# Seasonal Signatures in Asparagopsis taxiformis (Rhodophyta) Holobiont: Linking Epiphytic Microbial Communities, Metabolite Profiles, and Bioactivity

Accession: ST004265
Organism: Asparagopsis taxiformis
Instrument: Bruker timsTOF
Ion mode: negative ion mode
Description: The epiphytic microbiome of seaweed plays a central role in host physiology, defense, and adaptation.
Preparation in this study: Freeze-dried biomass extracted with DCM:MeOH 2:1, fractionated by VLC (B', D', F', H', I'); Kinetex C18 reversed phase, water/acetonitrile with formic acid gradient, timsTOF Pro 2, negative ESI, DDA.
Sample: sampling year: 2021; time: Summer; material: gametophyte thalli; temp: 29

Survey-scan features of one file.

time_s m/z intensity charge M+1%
14 300.8856 1.1e3 - -
16 478.8091 1.4e3 - -
20 500.7916 1.2e3 - -
27 141.0179 4.9e3 - -
29 240.9004 6.5e3 - -
29 140.9828 5.3e3 - -
29 382.7773 3.1e3 - -
29 244.9093 2.9e3 - -
31 286.8214 6.9e3 - -
31 304.8488 6.8e3 - -
31 103.0037 6.5e3 - -
31 534.6663 6.4e3 - -
31 160.9647 6.2e3 - -
31 338.8545 6.1e3 - -
31 412.8336 6.0e3 - -
31 398.7715 5.4e3 - -
31 160.9223 5.3e3 - -
31 298.9408 5.1e3 - -
31 127.0036 4.7e3 - -
31 138.9222 4.7e3 - -
31 300.9386 4.6e3 - -
31 366.8305 4.6e3 - -
31 162.9203 4.6e3 - -
31 136.9242 4.4e3 - -
31 142.9987 4.4e3 - -
31 322.8594 4.0e3 - -
31 448.7560 3.5e3 - -
32 396.7238 6.1e3 - -
32 406.7814 4.5e3 - -
32 384.7579 3.8e3 - -
32 396.8379 2.9e3 - -
34 194.8977 5.5e3 - -
34 298.8385 4.6e3 - -
34 244.7956 4.6e3 - -
34 304.7867 4.1e3 - -
36 302.7890 5.4e3 - -
36 318.9662 5.3e3 - -
36 220.9960 5.1e3 - -
36 292.6915 4.9e3 - -
36 201.0256 4.4e3 - -
36 346.9612 4.1e3 - -
36 300.6837 3.0e3 - -
36 118.9664 3.0e3 - -
36 241.7685 2.4e3 - -
36 116.9867 1.8e3 - -
38 188.9026 4.5e3 - -
38 144.9817 4.1e3 - -
38 186.9038 3.7e3 - -
38 146.9611 2.8e3 - -
38 304.9507 2.4e3 - -
38 245.7639 1.9e3 - -
41 450.6714 1.6e3 - -
41 298.8711 1.4e3 - -
42 444.6751 6.9e3 - -
42 448.6716 6.1e3 - -
42 528.5973 3.1e3 - -
42 526.5997 2.8e3 - -
44 524.6023 1.7e3 - -
45 228.8510 2.8e3 - -
45 532.6726 2.1e3 - -
47 153.9159 2.0e3 - -
47 168.9466 1.5e3 - -
49 232.8465 2.9e3 - -
49 167.1080 2.0e3 - -
49 530.5959 1.6e3 - -
49 338.7523 1.3e3 - -
49 371.7636 1.3e3 - -
50 230.8486 5.0e3 - -
50 365.7700 1.6e3 - -
50 252.7515 1.4e3 - -
53 355.8289 2.3e3 - -
53 310.8267 1.4e3 - -
53 336.7543 1.1e3 - -
54 118.9138 7.2e3 - -
54 120.9116 6.3e3 - -
56 262.8444 1.7e3 - -
59 252.7518 1.3e3 - -
73 369.8356 2.4e3 - -
73 188.9031 1.2e3 - -
77 302.7891 1.6e3 - -
85 256.8921 2.4e3 - -
85 188.9028 1.5e3 - -
86 121.0296 6.3e3 - -
94 261.8387 2.6e3 - -
94 186.9038 1.2e3 - -
97 362.8167 1.3e3 - -
110 256.8916 1.9e3 - -
114 442.6776 1.5e3 - -
117 524.6014 1.5e3 - -
117 156.9434 1.4e3 - -
118 526.5997 2.4e3 - -
119 338.7524 2.0e3 - -
119 250.7537 1.5e3 - -
119 190.9187 1.2e3 - -
120 530.5957 1.2e3 - -
121 528.5977 2.4e3 - -
124 256.9027 4.6e3 - -
124 336.7543 1.9e3 - -
126 222.9151 2.3e3 - -
131 267.8203 1.6e3 - -
